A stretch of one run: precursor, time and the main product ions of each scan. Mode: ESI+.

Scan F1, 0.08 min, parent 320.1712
117.8637 70
125.0629 183
126.1194 81
128.9386 222
131.9790 71
140.9517 272
160.9055 438
188.9064 999
212.8843 155
215.0903 54

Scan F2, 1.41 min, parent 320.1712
113.1014 302
114.9830 640
125.0548 230
129.1008 177
155.0964 258
168.9386 249
199.9210 327
200.9156 257
202.9070 999
202.9653 115

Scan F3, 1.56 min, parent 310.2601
110.0955 332
113.9727 212
117.8685 154
122.0596 363
124.0699 491
137.0681 209
139.0871 999
150.9571 233
154.1038 268
155.0778 230

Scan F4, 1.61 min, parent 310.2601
108.0414 377
110.0630 337
112.1107 479
122.0558 999
124.0747 783
129.1012 359
136.0713 531
139.0873 772
147.9929 411
198.8310 332

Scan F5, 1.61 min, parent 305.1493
128.9976 999
130.9938 483
143.0098 502
147.0033 500
154.0117 712
156.0116 628
157.0263 792
184.0421 534
186.9521 551
196.0473 436

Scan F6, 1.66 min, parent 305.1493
103.9836 421
116.9972 417
125.9821 490
128.9917 999
131.0074 520
145.0174 695
147.0138 371
155.0092 587
157.0267 913
158.0264 467

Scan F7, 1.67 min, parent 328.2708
112.1135 247
117.0562 105
126.9902 165
128.8714 148
129.1335 201
130.8736 239
139.0867 999
153.0983 130
162.8764 132
181.1314 309

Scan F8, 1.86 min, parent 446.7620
120.9713 42
156.8784 29
174.8874 51
204.0408 64
212.8522 999
213.1880 27
214.8527 121
234.8283 107
368.7146 54
370.7323 28

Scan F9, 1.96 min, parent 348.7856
156.8776 76
159.1134 41
197.0313 74
207.1790 45
212.8490 999
213.2316 57
214.8383 59
215.1816 141
265.2797 41
299.0668 43

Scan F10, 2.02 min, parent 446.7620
112.8927 37
174.8990 175
196.8810 40
212.8513 999
212.9545 20
213.2640 20
214.8497 224
234.8283 65

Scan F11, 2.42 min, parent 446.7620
120.0757 83
174.8910 123
195.1190 54
196.8668 39
212.8514 999
213.2545 54
214.8531 400
261.1292 51
292.8052 72
325.8308 41

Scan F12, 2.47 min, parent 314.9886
120.0753 248
120.9539 227
155.0871 999
157.0843 179
171.0569 318
201.2330 440
202.9016 127
214.8669 243
220.9144 266
296.0126 177

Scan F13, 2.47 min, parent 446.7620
111.0892 65
158.0957 37
168.0900 66
211.9696 28
212.8495 999
213.0452 46
214.8506 201
216.8385 183
252.8880 46
335.8093 58

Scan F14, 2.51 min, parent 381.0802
105.0657 379
109.0831 167
110.0712 174
119.9057 142
123.0517 225
129.1442 999
152.0844 278
161.9010 300
170.0878 285
232.8676 220

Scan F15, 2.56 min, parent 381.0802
110.0700 875
112.1130 431
129.1378 485
136.0605 352
173.9849 261
196.1434 196
202.9092 999
214.8512 251
220.9222 143
243.8775 123

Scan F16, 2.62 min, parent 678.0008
134.9763 349
136.0627 497
176.9915 539
212.8554 861
216.9033 578
312.0472 442
312.9277 683
330.0617 899
330.9302 999
410.9077 571

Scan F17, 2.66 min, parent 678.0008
134.9862 473
136.0598 238
212.8486 513
232.0782 286
312.9288 226
330.0592 871
330.9366 999
350.0009 297
392.8776 394
410.9050 405

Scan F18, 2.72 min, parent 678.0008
113.0679 506
212.8422 415
216.9048 999
312.0569 538
330.0569 590
330.9382 867
336.7661 309
350.0054 674
368.0147 868
410.8940 284

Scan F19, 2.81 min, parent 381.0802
110.0728 634
136.0351 517
136.0561 430
178.0800 371
189.0585 325
194.9497 464
200.9209 336
202.9119 376
204.0724 537
220.9194 999

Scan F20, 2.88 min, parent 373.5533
106.0658 41
108.0440 413
109.0516 95
119.0357 82
136.0614 999
136.9307 49
137.0628 103
138.0531 75
178.0673 35
204.0739 62

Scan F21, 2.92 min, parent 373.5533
108.0437 381
119.0338 221
136.0617 999
136.9277 81
137.0652 116
180.9537 54
200.9206 47
204.0606 62
205.0605 46
231.8580 49

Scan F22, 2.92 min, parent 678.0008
109.0231 235
212.8468 253
216.9010 214
312.0454 999
312.9326 302
330.0596 739
330.9424 318
352.0079 170
370.0146 170
447.9873 169

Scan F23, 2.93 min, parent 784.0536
129.0983 410
312.0556 576
330.9447 999
332.9286 392
339.9967 827
350.0110 441
358.0084 657
368.0108 812
437.9875 807
447.9783 345

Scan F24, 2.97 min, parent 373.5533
108.0450 408
109.0505 86
119.0340 140
136.0619 999
137.0679 64
148.0398 42
152.9053 46
164.9925 55
176.9940 41
204.0644 57

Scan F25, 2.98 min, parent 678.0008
120.0803 396
134.9834 544
136.0623 894
282.9168 840
312.0471 667
330.0538 726
330.9362 999
350.0136 652
410.9063 620
448.9634 641

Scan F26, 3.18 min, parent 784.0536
174.0217 453
216.9055 553
250.0914 999
312.0502 624
330.0582 766
330.9371 845
339.9982 609
350.0070 977
419.9690 409
437.9636 636

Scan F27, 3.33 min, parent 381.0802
131.0670 310
136.0615 999
136.9260 380
151.0815 258
167.0882 310
186.9208 208
196.8961 183
202.9148 326
220.9212 668
263.1802 201

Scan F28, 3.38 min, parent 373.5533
107.0349 58
108.0433 428
119.0360 92
122.0583 41
124.0760 44
136.0615 999
137.0639 146
204.0680 41
284.0302 26
320.0477 48

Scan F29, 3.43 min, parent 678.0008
129.0663 479
129.1012 999
251.0975 405
285.1656 697
312.0443 335
330.0582 705
402.8134 290
448.9863 369
485.7044 372
500.0497 494

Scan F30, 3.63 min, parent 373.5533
108.0427 539
119.0374 94
120.0430 69
125.0736 59
136.0613 999
137.0627 160
198.8926 60
220.9219 54
280.8765 71
302.0447 56

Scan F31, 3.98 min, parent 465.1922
133.0277 482
136.0697 577
159.8672 482
231.8639 462
281.1073 966
282.1059 664
283.1146 794
309.1314 627
310.1426 999
325.8412 580

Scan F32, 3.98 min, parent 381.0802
112.1060 100
136.0619 274
137.0575 120
187.0195 70
202.9089 259
214.8566 146
215.8738 164
220.9198 999
251.0013 86
276.8370 133

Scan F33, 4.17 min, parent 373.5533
106.0282 45
107.0197 36
108.0441 493
109.0483 40
119.0326 34
130.0666 42
131.0736 39
136.0619 999
137.0603 153
202.9006 35

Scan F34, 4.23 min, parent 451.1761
145.0988 273
211.0831 343
236.1232 270
277.0830 231
281.1016 999
282.1100 876
290.1206 223
297.0935 274
300.1321 240
309.1277 620

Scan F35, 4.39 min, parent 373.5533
106.0271 38
108.0448 363
119.0331 72
123.0543 45
125.0736 39
136.0614 999
137.0615 103
152.9563 46
160.1151 42
302.0392 50

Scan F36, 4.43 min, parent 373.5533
108.0448 512
109.0496 57
119.0384 176
125.0713 96
134.0612 49
136.0625 999
148.0396 64
178.0715 59
203.0776 53
280.8823 55

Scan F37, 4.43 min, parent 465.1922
136.0585 270
253.0716 566
280.0897 216
281.1027 873
282.1066 364
297.1049 303
309.1317 999
310.1367 360
311.1440 252
390.1180 378

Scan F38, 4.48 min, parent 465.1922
227.0966 132
243.0888 153
265.1019 160
266.0836 196
281.1033 999
282.1049 323
283.1137 291
291.1189 161
309.1315 766
310.1399 210

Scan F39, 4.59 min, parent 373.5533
108.0454 377
109.0481 59
119.0336 121
123.0492 55
136.0619 999
137.0633 71
176.9923 72
204.0622 70
222.0784 53
241.8766 55

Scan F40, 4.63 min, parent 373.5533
103.0517 73
108.0439 521
109.0478 49
119.0344 51
119.0667 41
136.0620 999
137.0659 86
167.0818 37
204.0669 109
280.8883 56

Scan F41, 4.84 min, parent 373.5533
108.0452 500
109.0471 59
119.0320 74
125.0768 57
136.0620 999
137.0601 126
158.0587 65
204.0645 45
207.1604 172
280.8820 82

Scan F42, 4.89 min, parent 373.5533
108.0420 231
121.0477 70
123.0549 57
130.0678 61
136.0612 999
137.0602 127
167.0677 46
186.0493 53
240.0847 44
280.8836 46

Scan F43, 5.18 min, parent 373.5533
108.0424 484
109.0471 94
119.0343 61
120.0430 95
136.0618 999
136.9337 111
137.0592 101
204.0641 110
222.0664 67
280.8962 88

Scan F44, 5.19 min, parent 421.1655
136.0665 92
146.0731 143
198.0669 93
212.0673 153
227.1178 111
240.0983 129
241.1052 150
269.1013 999
270.1060 308
285.0900 192

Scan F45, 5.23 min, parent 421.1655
111.0903 94
239.0557 98
240.0628 338
241.0934 99
268.1099 113
269.1037 999
270.1031 208
285.0998 214
286.0940 83
297.1339 139

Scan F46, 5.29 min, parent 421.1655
128.0532 104
131.0320 121
136.0639 128
171.0540 114
175.0658 114
240.0616 174
241.1099 198
264.1007 114
269.1019 999
270.1099 232

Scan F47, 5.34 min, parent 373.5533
105.0701 64
108.0442 371
116.0660 36
119.0338 34
122.0594 87
136.0604 999
137.0690 99
178.0880 53
205.0709 48
280.8888 131

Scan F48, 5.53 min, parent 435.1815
215.0432 97
240.0666 174
241.1040 142
269.1019 999
270.1078 367
271.1113 147
285.1034 158
297.1338 249
298.1403 131
299.1513 135

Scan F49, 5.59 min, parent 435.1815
240.0656 163
241.0648 73
241.1044 95
268.0948 86
269.1043 999
270.1096 322
271.1137 129
285.0993 103
297.1390 181
298.1405 129

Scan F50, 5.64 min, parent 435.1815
240.0661 126
241.1067 198
242.0963 74
269.1037 999
270.1082 153
271.1189 96
285.1006 197
297.1322 165
298.1462 96
317.0730 83

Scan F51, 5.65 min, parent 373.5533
106.0304 94
106.0579 53
108.0469 207
125.0703 79
130.0650 57
136.0620 999
171.0719 47
204.0636 128
284.0293 69
312.0649 44

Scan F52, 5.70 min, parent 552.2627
118.0843 999
118.1370 37
119.0922 128
142.0647 170
200.0635 39
241.1133 35
383.1693 58
392.2033 28
434.7741 83
456.1202 61

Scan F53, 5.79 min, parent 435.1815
122.0340 231
136.0591 262
152.0795 213
226.8424 193
240.0643 328
269.0990 999
270.1090 248
285.0962 382
297.1307 568
317.0672 199

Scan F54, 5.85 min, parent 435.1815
177.0743 136
240.0605 185
269.1049 999
270.1067 278
279.1242 166
285.1013 195
297.1318 148
298.1400 123
316.7870 144
361.8990 116

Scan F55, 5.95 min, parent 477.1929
164.0546 193
214.0518 237
281.0995 999
291.8343 332
295.1232 233
309.1278 321
311.1497 218
312.1529 414
330.0599 192
376.1123 346

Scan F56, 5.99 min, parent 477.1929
120.0510 427
121.0986 538
276.1020 508
281.1017 999
282.1076 734
291.1325 681
309.1371 623
376.1289 559
459.1862 522
460.1890 473

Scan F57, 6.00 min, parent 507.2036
110.0757 379
136.0663 999
199.0927 241
220.9971 358
280.9106 251
283.1118 388
327.1424 543
328.1460 215
329.1354 436
447.1737 238

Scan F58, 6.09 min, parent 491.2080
100.0994 680
152.9052 204
202.0881 153
280.0719 177
281.1075 999
283.1241 332
297.1025 296
310.1350 275
313.1571 159
473.1979 247

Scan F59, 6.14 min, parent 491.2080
100.0956 514
195.0915 254
238.0687 479
281.1035 999
286.8598 223
299.1078 266
309.1360 561
312.1293 278
314.8141 237
473.2029 859

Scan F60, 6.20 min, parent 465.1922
102.0786 300
240.0569 327
252.0899 275
254.0771 258
281.1033 999
282.1109 264
283.1149 465
309.1316 379
311.1465 273
330.0632 303

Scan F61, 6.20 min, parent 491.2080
112.1021 247
136.0591 283
159.0463 164
281.1021 999
282.1129 218
288.0896 257
298.1010 654
309.1326 228
310.1166 268
318.8426 215

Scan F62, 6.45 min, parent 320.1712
136.9855 95
141.0642 142
148.9178 85
178.8750 80
184.9026 134
198.8922 85
202.9094 999
203.0804 67
214.8584 253
220.9244 103

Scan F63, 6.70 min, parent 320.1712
121.0206 168
125.0513 160
142.9453 115
148.9072 114
183.8959 164
184.9092 225
200.0062 113
201.8764 142
202.9095 999
216.8549 164

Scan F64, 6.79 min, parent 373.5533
108.0458 211
119.0308 59
120.0387 111
123.0506 67
131.0435 63
136.0614 999
137.0665 118
176.9917 76
280.8854 126
284.0275 64

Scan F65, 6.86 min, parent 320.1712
100.9513 177
109.9732 140
118.9222 209
136.9244 125
160.9656 224
162.0058 114
198.9282 120
202.9110 999
214.0513 108
225.0206 240

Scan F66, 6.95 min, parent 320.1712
108.0482 331
118.0821 340
122.9507 431
125.0552 391
184.8970 392
186.9135 386
202.9068 999
216.8968 356
242.8555 282
250.0961 420

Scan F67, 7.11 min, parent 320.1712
100.0498 196
116.9596 285
118.0827 487
118.9209 199
133.0805 153
158.9161 131
182.9717 135
202.9091 999
238.1996 150
244.8613 200

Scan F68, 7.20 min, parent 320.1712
100.0470 596
112.0797 519
112.1085 258
135.0179 306
159.8971 219
182.9073 155
184.8975 466
197.9673 464
202.9096 999
262.8814 332

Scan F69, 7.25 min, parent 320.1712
120.0789 569
121.9543 483
134.8938 701
154.9085 335
184.8973 228
199.0789 260
200.9574 137
202.9091 814
220.9232 999
274.8251 468

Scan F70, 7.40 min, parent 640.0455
119.0313 26
136.0616 999
136.1187 39
136.8843 20
137.0598 177
185.0170 177
254.1707 23
428.0485 54

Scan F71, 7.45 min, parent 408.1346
100.0739 355
136.0497 367
199.0770 496
222.0990 324
254.0892 804
255.0896 313
264.0633 450
281.1004 440
297.1025 999
298.0976 570

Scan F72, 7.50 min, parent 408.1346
120.0564 608
136.0483 699
236.0779 340
253.0967 330
265.0842 386
267.0862 395
281.0993 999
297.1001 412
352.7946 341
362.0976 417

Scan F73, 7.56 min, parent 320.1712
111.0377 267
118.0878 212
132.8992 68
197.8631 118
200.8902 72
202.9262 239
220.9154 999
221.0907 63
234.1409 175
244.8851 154

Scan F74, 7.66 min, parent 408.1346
136.0536 450
137.0554 487
225.0717 504
226.1033 351
240.0579 314
241.0740 483
253.1056 301
269.0700 999
281.1139 846
297.1048 653

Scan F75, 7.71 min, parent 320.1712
100.0473 410
136.0634 289
148.0807 145
159.8916 135
174.9433 167
184.9109 400
186.9028 129
188.9120 113
192.8681 162
202.9122 999

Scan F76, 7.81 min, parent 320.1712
100.0476 133
108.0464 66
117.0668 270
122.9573 199
136.0745 133
136.9326 101
184.9028 98
202.9054 999
220.9168 188
228.8691 71

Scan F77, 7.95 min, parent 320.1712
120.9453 162
128.9260 273
153.0482 241
171.9332 136
184.8909 143
200.8960 146
202.9097 999
214.8560 340
218.9378 191
220.9092 259

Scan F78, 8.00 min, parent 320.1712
126.1233 182
142.9061 180
145.1012 144
159.9019 176
166.9666 125
184.9018 494
198.9782 126
202.9049 999
220.9130 256
244.8714 119

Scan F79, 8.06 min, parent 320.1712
100.0489 932
114.9432 162
132.9275 116
132.9618 194
162.0634 216
172.9910 370
176.0257 414
202.9074 999
220.9119 369
230.8741 316

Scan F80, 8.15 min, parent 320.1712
100.0496 999
101.0475 816
118.8690 293
127.0423 321
136.9610 343
137.0633 461
153.9238 340
161.8986 204
202.9123 872
220.9272 334

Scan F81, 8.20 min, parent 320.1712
100.0434 105
122.0682 183
168.9462 58
178.9197 78
184.9027 50
186.9140 99
202.9109 999
230.1520 118
240.8273 159
257.1457 57

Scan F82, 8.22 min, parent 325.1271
113.0858 368
117.0715 502
127.8762 324
139.9883 320
158.9176 705
184.8942 999
202.9065 366
204.9214 720
222.8565 628
227.8712 501

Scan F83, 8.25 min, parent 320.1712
100.0478 345
101.0591 94
125.0596 405
144.9045 165
147.8947 112
156.8935 83
159.8895 406
202.9084 999
213.8734 152
220.9186 409

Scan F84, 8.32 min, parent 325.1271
108.0431 566
110.9003 397
192.8858 523
199.1282 208
200.9165 219
202.9008 999
220.9250 662
251.1473 156
263.2414 198
264.8743 182

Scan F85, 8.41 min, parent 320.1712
118.9230 385
152.9005 371
165.9091 133
170.9187 169
186.1033 235
188.9144 218
202.9056 999
214.8552 230
238.8684 203
262.8826 344

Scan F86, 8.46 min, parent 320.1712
100.0428 195
112.8976 341
125.0558 190
134.8867 181
145.8756 256
160.9586 395
178.9057 173
184.8903 238
198.8833 179
202.9111 999

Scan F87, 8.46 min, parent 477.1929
136.0529 155
266.0829 234
274.0547 155
281.1040 999
282.1112 147
297.0922 480
305.7949 146
309.1318 351
322.8449 138
325.1294 146

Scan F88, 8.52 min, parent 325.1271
109.0615 477
111.9822 375
156.9112 236
164.8647 211
165.0837 246
193.9953 164
202.9103 999
220.9184 392
246.8682 289
264.8893 244

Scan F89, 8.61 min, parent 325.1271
140.9204 308
152.8985 139
159.8704 128
164.8696 95
186.9256 106
202.9074 999
204.8915 119
214.8647 354
220.9213 495
226.2695 438

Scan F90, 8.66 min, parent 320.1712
100.0431 199
101.0502 625
112.9878 351
126.0667 413
129.0645 246
146.0915 212
183.8975 999
184.8858 355
189.1096 246
202.9092 634

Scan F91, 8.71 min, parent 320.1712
100.0501 454
125.0211 85
125.0638 86
137.0213 172
140.0713 103
140.1069 70
182.9091 88
202.9037 640
220.9160 110
258.9636 999

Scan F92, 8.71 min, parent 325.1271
138.0743 148
138.9630 281
150.9584 643
162.9080 148
164.8756 208
182.9272 167
184.8956 449
202.9075 999
204.9175 290
262.8822 317

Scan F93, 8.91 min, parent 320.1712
100.0447 241
103.9409 255
116.9660 371
146.0650 156
171.0623 85
182.9104 121
184.9576 139
202.9077 999
220.9253 180
262.9000 121

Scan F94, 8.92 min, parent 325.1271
112.1042 225
120.9891 596
123.0762 157
150.9577 329
154.8639 342
184.9167 228
200.9257 631
202.9061 999
204.9035 181
242.0105 207

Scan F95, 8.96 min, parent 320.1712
102.9297 133
118.9190 156
130.8673 241
142.9418 319
166.8607 238
183.9093 149
202.9102 999
216.8699 374
220.9203 430
229.8723 330

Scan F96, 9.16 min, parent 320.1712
100.0473 999
120.9579 88
125.0596 382
140.9513 264
152.8726 305
175.0786 98
184.1290 108
184.8977 102
202.9063 347
215.0111 83

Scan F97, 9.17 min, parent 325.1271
104.9548 206
122.9675 202
146.9854 458
193.8713 178
194.8734 265
202.9033 999
204.9051 231
218.9326 248
220.9077 275
311.1058 153

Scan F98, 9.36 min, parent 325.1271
110.0615 263
140.9527 308
142.9209 117
150.9134 116
152.8929 157
157.0012 135
172.8561 301
202.9058 999
220.9102 169
224.1118 334

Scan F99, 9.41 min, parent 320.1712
100.0480 999
100.9670 233
118.0838 182
127.0401 484
136.9898 187
184.9113 131
185.9051 151
198.9216 145
202.9037 498
220.9203 566

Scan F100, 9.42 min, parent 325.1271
103.0151 340
134.9612 713
147.0675 282
152.1017 538
164.8679 186
166.9236 246
184.9302 393
186.9138 312
202.9095 999
209.8730 187

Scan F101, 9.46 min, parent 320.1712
100.0435 999
114.9481 108
125.0586 241
140.9593 273
160.9324 227
184.9082 108
198.9221 109
202.9079 858
202.9642 94
242.8829 172

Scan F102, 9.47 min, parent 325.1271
119.0591 137
132.9256 56
132.9714 288
152.8981 62
183.1659 68
184.8999 303
190.9019 178
202.9110 999
220.9140 528
222.8684 228

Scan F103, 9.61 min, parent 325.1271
110.9818 127
135.0282 75
138.9855 132
143.8613 194
184.0666 171
202.9077 999
204.9202 776
204.9847 85
227.7543 98
244.8763 743

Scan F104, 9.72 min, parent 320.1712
100.0456 517
114.8923 395
118.9189 627
134.8920 805
137.8796 376
140.9218 522
178.0932 383
183.0012 468
202.9074 999
215.8598 670

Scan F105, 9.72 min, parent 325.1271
139.9917 97
145.0938 251
172.8671 637
178.8915 115
182.9075 117
184.8940 111
200.9251 237
202.9082 999
203.8231 294
216.0931 290

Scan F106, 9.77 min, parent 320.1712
100.0474 999
117.0676 178
123.0785 202
125.0654 96
166.8378 91
198.9215 222
202.9046 325
204.1020 90
232.8650 91
239.8406 115

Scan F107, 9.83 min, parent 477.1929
117.0964 483
123.1423 287
237.1210 415
269.0941 999
283.1133 283
298.1546 487
300.8769 342
312.1491 440
390.1192 632
460.1501 297

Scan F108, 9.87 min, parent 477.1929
100.0788 260
187.2333 225
242.0769 253
269.1022 563
270.0989 217
284.1245 314
298.1385 999
298.8187 244
351.0724 225
390.1134 377

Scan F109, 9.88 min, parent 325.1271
102.9272 167
107.0790 158
140.0655 259
165.1237 191
182.9183 349
202.9043 999
204.8555 153
205.1042 254
214.8569 230
227.8651 357

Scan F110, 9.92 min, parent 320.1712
100.0541 421
117.9591 843
126.0623 354
127.0183 460
137.8721 339
172.9184 528
183.9151 344
202.9064 999
214.8551 593
220.9213 478

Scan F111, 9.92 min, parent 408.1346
107.0570 322
136.0508 696
238.0896 490
253.1020 658
254.0858 317
269.0655 689
281.1007 999
282.1124 647
297.1001 687
362.0878 503

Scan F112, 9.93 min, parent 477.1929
100.0947 239
136.0605 201
184.0360 247
269.1075 637
270.1065 169
281.1065 229
283.1088 209
297.1251 218
298.1387 999
390.1280 687

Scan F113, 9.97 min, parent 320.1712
100.0492 999
118.0815 91
122.9383 86
136.9341 102
140.1310 91
152.9057 141
180.8847 191
184.8975 200
202.9045 217
220.9083 258

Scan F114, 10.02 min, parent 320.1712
100.0464 999
100.0993 113
156.9453 886
183.9049 342
186.9118 916
186.9581 255
201.9416 198
202.9057 861
205.0641 96
294.7937 104

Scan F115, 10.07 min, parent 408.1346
120.0552 175
136.0516 699
238.0880 252
253.1098 407
254.0877 207
267.0878 223
281.1056 671
282.1084 272
297.0966 999
362.0941 297

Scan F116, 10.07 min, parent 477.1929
100.0930 999
101.0774 261
136.0575 381
152.0719 270
215.0931 190
269.1078 927
298.1480 777
299.1416 393
374.7531 212
390.1256 543

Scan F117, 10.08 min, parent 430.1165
118.0831 393
122.0442 280
142.0690 103
175.1356 103
189.1096 391
199.0134 999
262.8778 177
267.1299 55
270.8103 165
327.1428 192

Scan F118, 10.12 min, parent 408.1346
136.0508 630
226.0979 240
238.0920 188
239.1039 197
253.0967 199
254.0965 197
267.0844 204
281.1051 999
282.1084 282
297.0994 736

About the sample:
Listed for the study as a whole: mouse, rat, dog, Homo sapiens
Instrument: 6530 QTOF
Material: liver microsomes
Time: 4 hours
Project: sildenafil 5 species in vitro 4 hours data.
